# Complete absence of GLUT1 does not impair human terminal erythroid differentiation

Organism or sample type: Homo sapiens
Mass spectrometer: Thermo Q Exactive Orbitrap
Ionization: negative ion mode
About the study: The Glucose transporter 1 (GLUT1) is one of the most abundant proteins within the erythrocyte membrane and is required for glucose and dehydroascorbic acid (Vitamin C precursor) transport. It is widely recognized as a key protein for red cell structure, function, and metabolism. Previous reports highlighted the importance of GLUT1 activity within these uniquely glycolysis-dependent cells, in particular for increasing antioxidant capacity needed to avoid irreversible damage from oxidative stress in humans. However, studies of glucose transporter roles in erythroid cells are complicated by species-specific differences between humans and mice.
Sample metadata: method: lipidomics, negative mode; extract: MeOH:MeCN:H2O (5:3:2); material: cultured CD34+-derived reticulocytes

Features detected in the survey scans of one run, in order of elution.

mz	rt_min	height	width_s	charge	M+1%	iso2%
339.290	2.32	1.2e5	3	1	24	-
759.342	2.32	1.1e5	2	1	51	-
525.341	2.32	6.5e4	3	-	-	-
629.369	2.32	6.4e4	2	-	-	-
500.235	2.32	5.3e4	2	-	-	-
743.381	2.32	5.1e4	2	-	-	-
526.350	2.32	3.6e4	3	-	-	-
528.317	2.32	3.2e4	4	-	-	-
435.251	2.32	2.1e4	4	-	-	-
1177.178	2.32	2.0e4	37	-	-	-
168.835	2.32	1.8e4	37	-	-	-
215.165	2.32	1.7e4	38	-	-	-
299.044	2.32	1.6e4	5	-	-	-
235.170	2.32	1.4e4	4	-	-	-
202.108	2.32	1.4e4	5	-	-	-
411.311	2.32	1.3e4	6	-	-	-
253.181	2.32	1.3e4	4	-	-	-
255.160	2.32	1.1e4	5	-	-	-
152.082	2.32	1.0e4	4	-	-	-
384.258	2.33	1.5e5	2	1	22	-
351.221	2.33	6.1e4	3	-	-	-
333.244	2.33	3.3e4	4	-	-	-
367.213	2.33	1.6e4	3	-	-	-
203.999	2.33	1.5e4	36	-	-	-
211.929	2.33	1.5e4	15	-	-	-
214.144	2.33	1.4e4	3	-	-	-
210.113	2.33	1.4e4	32	-	-	-
1116.213	2.33	1.3e4	6	-	-	-
270.146	2.33	1.2e4	11	-	-	-
198.077	2.33	1.2e4	4	-	-	-
380.257	2.34	1.4e5	14	-	-	-
664.420	2.34	1.3e5	3	1	39	-
747.433	2.34	3.5e4	2	-	-	-
251.201	2.34	3.4e4	6	-	-	-
353.306	2.34	2.0e4	4	-	-	-
343.177	2.34	2.0e4	2	-	-	-
720.446	2.34	1.8e4	2	-	-	-
154.097	2.34	1.5e4	16	-	-	-
141.052	2.34	1.1e4	2	-	-	-
755.438	2.35	8.7e4	2	1	41	-
369.312	2.35	4.7e4	2	-	-	-
386.328	2.35	3.4e4	2	-	-	-
211.946	2.35	2.2e4	32	-	-	-
696.374	2.35	2.0e4	2	-	-	-
238.948	2.35	1.1e4	2	-	-	-
457.365	2.36	1.1e5	2	1	23	-
571.328	2.36	2.5e4	7	-	-	-
202.029	2.36	2.4e4	3	-	-	-
174.933	2.36	1.8e4	43	-	-	-
680.378	2.36	1.5e4	2	-	-	-
444.406	2.36	7.4e4	3	1	31	-
557.320	2.37	1.6e5	2	1	27	-
636.350	2.37	1.5e5	2	1	34	-
540.330	2.37	9.8e4	2	1	25	-
640.265	2.37	6.8e4	2	1	43	-
530.303	2.37	6.3e4	2	-	-	-
684.410	2.37	6.1e4	2	-	-	-
353.216	2.37	5.5e4	3	-	-	-
440.374	2.37	5.2e4	2	-	-	-
424.343	2.37	4.8e4	2	-	-	-
1049.680	2.37	4.5e4	2	-	-	-
520.386	2.37	4.0e4	3	-	-	-
622.372	2.37	3.5e4	2	-	-	-
710.389	2.37	3.1e4	2	-	-	-
415.249	2.37	2.7e4	2	-	-	-
678.364	2.37	2.5e4	2	-	-	-
731.308	2.37	2.5e4	2	-	-	-
483.300	2.37	2.0e4	2	-	-	-
686.400	2.37	2.0e4	2	-	-	-
638.367	2.37	1.9e4	5	-	-	-
392.257	2.37	1.6e4	10	-	-	-
745.139	2.37	1.4e4	7	-	-	-
271.119	2.37	1.4e4	8	-	-	-
669.401	2.38	1.2e5	3	1	42	-
301.166	2.38	8.5e4	3	-	-	-
559.258	2.38	6.1e4	3	1	40	-
439.273	2.38	2.5e4	2	-	-	-
239.201	2.39	1.7e5	4	1	18	-
847.394	2.39	6.0e4	3	1	61	-
803.438	2.39	4.9e4	3	-	-	-
369.301	2.39	4.8e4	4	-	-	-
729.384	2.39	4.7e4	3	-	-	-
771.444	2.39	4.5e4	5	-	-	-
652.383	2.39	4.2e4	3	-	-	-
736.442	2.39	3.3e4	4	-	-	-
723.389	2.39	2.9e4	2	-	-	-
177.967	2.39	1.3e4	3	-	-	-
204.114	2.39	1.3e4	4	-	-	-
636.388	2.40	1.2e5	3	1	45	-
640.347	2.40	1.2e5	3	-	-	-
608.321	2.40	9.2e4	2	-	-	-
479.284	2.40	4.9e4	2	-	-	-
585.364	2.40	3.7e4	3	-	-	-
1028.158	2.40	1.6e4	10	-	-	-
127.050	2.40	1.5e4	50	-	-	-
327.290	2.40	1.4e4	6	-	-	-
153.091	2.40	1.4e4	44	-	-	-
582.341	2.41	1.4e5	2	1	41	-
397.223	2.41	8.8e4	3	1	26	-
515.232	2.41	5.1e4	3	-	-	-
479.337	2.41	3.7e4	2	-	-	-
379.213	2.41	2.6e4	3	-	-	-
678.435	2.41	1.3e4	3	-	-	-
162.019	2.41	1.2e4	7	-	-	-
179.055	2.41	1.1e4	8	-	-	-
550.315	2.42	1.2e5	3	1	32	-
347.259	2.42	1.0e5	3	-	-	-
489.278	2.42	7.3e4	2	-	-	-
594.342	2.42	5.8e4	3	-	-	-
596.239	2.42	5.2e4	3	-	-	-
301.217	2.42	4.9e4	2	-	-	-
393.301	2.42	4.2e4	2	-	-	-
198.077	2.42	1.3e4	5	-	-	-
309.205	2.43	1.2e5	3	-	-	-
403.180	2.43	1.1e5	2	-	-	-
171.884	2.43	1.1e5	40	-	-	-
682.394	2.43	7.3e4	3	1	38	-
385.169	2.43	6.6e4	2	-	-	-
317.179	2.43	5.0e4	2	-	-	-
726.457	2.44	6.5e4	4	1	47	-
307.264	2.44	6.1e4	2	-	-	-
235.978	2.44	5.9e4	3	-	-	-
443.302	2.44	4.8e4	8	-	-	-
365.236	2.44	3.8e4	2	-	-	-
258.901	2.44	2.8e4	37	-	-	-
433.332	2.44	2.7e4	2	-	-	-
401.218	2.44	2.3e4	2	-	-	-
439.343	2.44	2.0e4	4	-	-	-
375.291	2.44	1.8e4	2	-	-	-
172.105	2.44	1.5e4	27	-	-	-
181.086	2.44	1.2e4	5	-	-	-
481.332	2.45	9.1e4	3	1	35	-
630.378	2.45	7.6e4	3	-	-	-
419.280	2.45	5.7e4	3	-	-	-
696.410	2.45	5.6e4	2	-	-	-
662.367	2.45	5.5e4	5	-	-	-
610.373	2.45	5.1e4	3	-	-	-
633.320	2.45	3.6e4	2	1	49	-
706.418	2.45	3.4e4	2	-	-	-
648.352	2.45	3.2e4	3	-	-	-
650.367	2.45	1.1e5	3	1	35	-
608.357	2.45	5.7e4	3	-	-	-
680.414	2.45	3.1e4	2	-	-	-
194.853	2.45	1.7e4	10	-	-	-
524.351	2.46	1.4e5	2	1	29	-
664.420	2.46	9.3e4	3	1	38	-
714.470	2.46	8.2e4	2	-	-	-
651.475	2.46	5.6e4	2	-	-	-
576.331	2.46	4.3e4	4	-	-	-
464.314	2.46	3.3e4	3	-	-	-
163.839	2.46	1.8e4	27	-	-	-
725.388	2.46	1.5e4	3	-	-	-
217.108	2.46	1.4e4	8	-	-	-
495.183	2.47	1.4e5	3	1	30	36
543.238	2.47	1.2e5	2	1	34	-
519.227	2.47	1.2e5	3	-	-	-
619.189	2.47	7.7e4	2	-	-	-
624.388	2.47	3.7e4	2	-	-	-
501.217	2.47	3.0e4	2	-	-	-
685.396	2.47	2.8e4	3	-	-	-
811.458	2.47	2.7e4	2	-	-	-
265.217	2.47	2.1e4	5	-	-	-
165.836	2.47	1.8e4	27	-	-	-
257.176	2.47	1.5e4	8	-	-	-
773.485	2.48	1.4e5	3	-	-	-
831.400	2.48	7.0e4	3	-	-	-
755.449	2.48	6.2e4	3	1	38	-
437.268	2.48	5.5e4	4	-	-	-
707.394	2.48	3.4e4	3	-	-	-
553.353	2.48	3.0e4	2	-	-	-
493.353	2.48	2.5e4	3	-	-	-
607.382	2.48	2.2e4	2	-	-	-
634.373	2.48	2.1e4	5	-	-	-
447.064	2.49	1.6e5	3	1	36	25
225.007	2.49	8.7e4	3	-	-	-
494.325	2.49	7.7e4	5	1	35	-
578.347	2.49	5.4e4	3	1	37	-
521.328	2.49	4.8e4	2	-	-	-
383.317	2.49	3.7e4	3	-	-	-
613.394	2.49	2.4e4	4	-	-	-
718.394	2.49	2.4e4	4	-	-	-
371.280	2.49	2.2e4	2	-	-	-
243.124	2.49	1.8e4	30	-	-	-
673.395	2.49	1.6e4	2	-	-	-
425.327	2.49	1.5e4	5	-	-	-
222.952	2.49	1.4e4	8	-	-	-
152.910	2.49	1.4e4	5	-	-	-
299.150	2.49	1.2e4	3	-	-	-
457.317	2.50	1.3e5	3	1	28	-
489.278	2.50	1.1e5	3	1	34	-
327.254	2.50	7.8e4	3	1	21	-
311.259	2.50	4.2e4	3	-	-	-
173.881	2.50	4.0e4	36	-	-	-
694.430	2.50	3.9e4	3	-	-	-
650.404	2.50	1.5e4	2	-	-	-
237.950	2.50	1.3e4	7	-	-	-
810.529	2.50	1.2e4	5	-	-	-
176.959	2.50	1.2e4	3	-	-	-
269.176	2.50	1.2e4	6	-	-	-
678.435	2.51	1.1e5	3	1	37	-
